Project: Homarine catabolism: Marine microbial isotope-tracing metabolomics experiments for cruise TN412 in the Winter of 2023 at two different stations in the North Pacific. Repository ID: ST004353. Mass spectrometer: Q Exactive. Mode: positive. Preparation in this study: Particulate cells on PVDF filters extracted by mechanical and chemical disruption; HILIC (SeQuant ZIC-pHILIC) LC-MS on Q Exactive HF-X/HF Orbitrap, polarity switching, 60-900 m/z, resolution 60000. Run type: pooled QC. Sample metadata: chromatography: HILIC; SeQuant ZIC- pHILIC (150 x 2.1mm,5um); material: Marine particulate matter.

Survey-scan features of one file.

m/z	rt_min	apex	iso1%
141.000	0.04	2.4e6	-
91.055	0.04	2.4e6	-
95.050	0.04	1.2e6	-
107.049	0.04	8.5e5	-
77.039	0.04	8.3e5	9
97.029	0.04	4.5e5	-
83.086	0.04	3.7e5	-
121.065	0.04	3.2e5	-
158.027	0.06	8.1e6	7
89.060	0.06	5.2e5	-
231.116	0.09	4.1e6	-
60.045	0.09	2.5e6	-
74.061	0.09	2.2e6	-
61.040	0.09	1.1e6	-
84.045	0.09	7.0e5	-
76.040	0.09	3.4e5	-
111.092	0.12	1.3e7	-
236.072	0.12	3.4e6	-
99.092	0.12	1.1e6	-
259.147	0.12	7.7e5	-
73.077	0.12	7.5e5	-
130.086	0.12	7.4e5	-
100.113	0.12	4.6e5	-
477.846	0.12	3.8e5	-
128.954	0.14	1.5e8	-
234.918	0.14	3.8e7	-
72.081	0.14	1.7e7	5
74.097	0.14	1.1e7	4
113.108	0.14	1.0e7	7
115.123	0.14	1.0e7	-
157.134	0.14	8.1e6	11
318.900	0.14	7.8e6	-
132.102	0.14	6.8e6	-
296.918	0.14	5.5e6	-
88.076	0.14	4.9e6	5
116.107	0.14	3.0e6	8
822.794	0.14	2.1e6	20
610.866	0.14	2.0e6	-
114.092	0.14	1.9e6	-
87.092	0.14	1.5e6	-
70.066	0.14	1.0e6	-
112.076	0.14	9.0e5	-
789.821	0.14	8.6e5	-
707.812	0.14	8.4e5	-
760.794	0.14	7.9e5	-
158.165	0.14	6.2e5	-
717.833	0.14	4.5e5	-
656.803	0.14	3.8e5	-
675.841	0.14	3.4e5	-
62.982	0.15	1.8e7	-
96.081	0.15	2.3e6	7
130.958	0.15	1.1e6	-
720.776	0.15	7.6e5	-
802.784	0.15	5.1e5	-
729.794	0.15	4.2e5	-
442.901	0.17	5.7e5	-
843.304	0.17	4.6e5	57
168.946	0.18	1.8e7	-
592.829	0.18	2.1e6	-
358.893	0.18	1.1e6	-
687.802	0.18	4.7e5	-
420.867	0.18	4.3e5	-
603.820	0.18	3.7e5	-
854.796	0.18	3.1e5	-
667.793	0.18	3.0e5	-
129.957	0.20	1.7e6	-
592.803	0.20	1.1e6	-
324.077	0.20	5.6e5	-
804.759	0.20	5.6e5	-
236.922	0.20	4.8e5	-
895.785	0.20	3.4e5	-
549.868	0.20	3.2e5	55
885.796	0.20	3.0e5	-
274.910	0.21	2.9e7	3
340.882	0.21	1.4e7	-
694.848	0.21	2.0e6	-
778.830	0.21	1.4e6	-
658.775	0.21	1.2e6	13
358.919	0.21	1.0e6	-
314.903	0.21	9.1e5	-
862.813	0.21	8.8e5	16
381.878	0.21	4.3e5	-
342.886	0.21	3.7e5	-
875.776	0.21	3.6e5	-
169.980	0.21	3.5e5	-
698.765	0.21	3.2e5	-
446.846	0.23	6.4e6	-
764.739	0.23	5.6e5	-
740.785	0.23	3.3e5	-
398.885	0.23	3.2e5	-
64.016	0.24	6.1e6	2
464.883	0.24	3.7e6	-
380.900	0.24	3.3e6	6
552.811	0.24	3.2e6	-
212.936	0.24	2.1e6	-
274.936	0.24	1.0e6	-
105.043	0.24	5.0e5	-
605.793	0.24	3.8e5	-
486.839	0.26	3.3e6	-
208.939	0.26	1.7e6	-
235.921	0.26	9.7e5	-
131.118	0.26	8.2e5	-
742.757	0.26	4.2e5	-
751.775	0.34	3.0e5	-
112.076	0.35	4.1e5	-
92.037	0.37	1.0e6	-
341.885	0.40	5.4e5	-
645.812	0.40	3.5e5	-
96.081	0.46	1.8e6	-
64.017	0.55	3.9e6	3
115.123	0.55	2.2e6	-
96.081	0.57	1.3e6	-
341.104	0.68	7.5e5	-
98.072	0.74	3.4e5	-
296.046	0.77	6.5e6	5
114.092	0.77	8.0e5	-
269.035	0.79	8.6e5	-
85.077	0.97	3.8e5	-
118.065	0.99	9.2e5	-
309.041	1.11	4.7e5	-
92.037	1.15	1.2e6	-
64.017	1.21	1.4e6	-
568.297	1.26	5.8e5	27
88.076	1.29	6.8e5	-
243.183	1.31	1.4e6	28
432.238	1.41	1.0e6	-
96.089	1.41	3.9e5	-
514.286	1.41	3.3e5	20
404.207	1.43	4.1e5	21
314.269	1.46	3.0e5	-
320.170	1.47	8.5e5	-
325.126	1.49	3.5e5	17
387.180	1.49	3.5e5	28
316.212	1.50	4.0e5	-
339.253	1.50	3.6e5	27
114.092	1.52	5.5e5	-
294.191	1.58	4.1e5	-
266.160	1.60	1.1e6	11
274.274	1.60	1.0e6	-
249.133	1.60	9.3e5	12
271.115	1.60	6.3e5	14
99.045	1.60	5.2e5	8
163.133	1.64	9.8e5	13
311.222	1.72	6.6e5	-
198.185	1.72	5.7e5	20
290.269	1.73	6.4e5	17
338.181	1.75	2.7e6	16
343.136	1.75	1.4e6	15
366.212	1.75	3.9e5	25
267.144	1.84	4.5e5	12
284.170	1.85	4.7e5	-
344.228	1.87	3.7e5	21
218.212	1.91	3.4e5	-
83.061	1.93	1.3e6	5
98.072	1.93	1.2e6	-
64.017	1.93	1.1e6	-
112.087	1.93	8.3e5	-
73.077	1.93	5.2e5	-
97.077	1.93	4.1e5	-
300.202	1.93	4.0e5	13
101.071	1.93	3.9e5	-
110.072	1.93	3.7e5	-
140.082	1.93	3.2e5	-
244.191	1.96	3.6e5	15
226.180	1.97	4.8e5	18
239.149	2.00	7.3e5	10
100.076	2.02	1.1e6	4
118.065	2.02	1.1e6	-
83.061	2.05	7.2e5	-
157.084	2.07	8.7e5	8
152.128	2.08	3.5e5	-
135.102	2.08	3.5e5	-
114.092	2.10	3.7e6	7
302.196	2.10	3.5e6	18
195.123	2.13	2.0e7	8
217.105	2.13	5.4e6	9
212.149	2.13	3.0e6	9
240.181	2.13	2.1e6	12
133.086	2.13	5.8e5	9
177.112	2.13	4.6e5	-
89.060	2.14	3.9e5	-
233.150	2.23	3.1e5	-
202.180	2.25	1.4e7	12
126.055	2.25	6.5e5	-
227.175	2.26	7.1e5	11
151.097	2.28	3.1e6	7
168.123	2.28	1.3e6	-
173.078	2.28	9.6e5	-
89.060	2.28	3.6e5	-
110.060	2.28	3.0e5	-
247.167	2.29	1.3e6	12
239.139	2.29	1.1e6	13
100.076	2.29	8.3e5	6
284.197	2.29	4.2e5	16
124.087	2.31	1.0e6	6
217.107	2.32	5.1e5	9
267.144	2.39	5.4e5	14
98.072	2.40	1.2e6	-
284.170	2.40	8.2e5	12
112.087	2.40	4.0e5	-
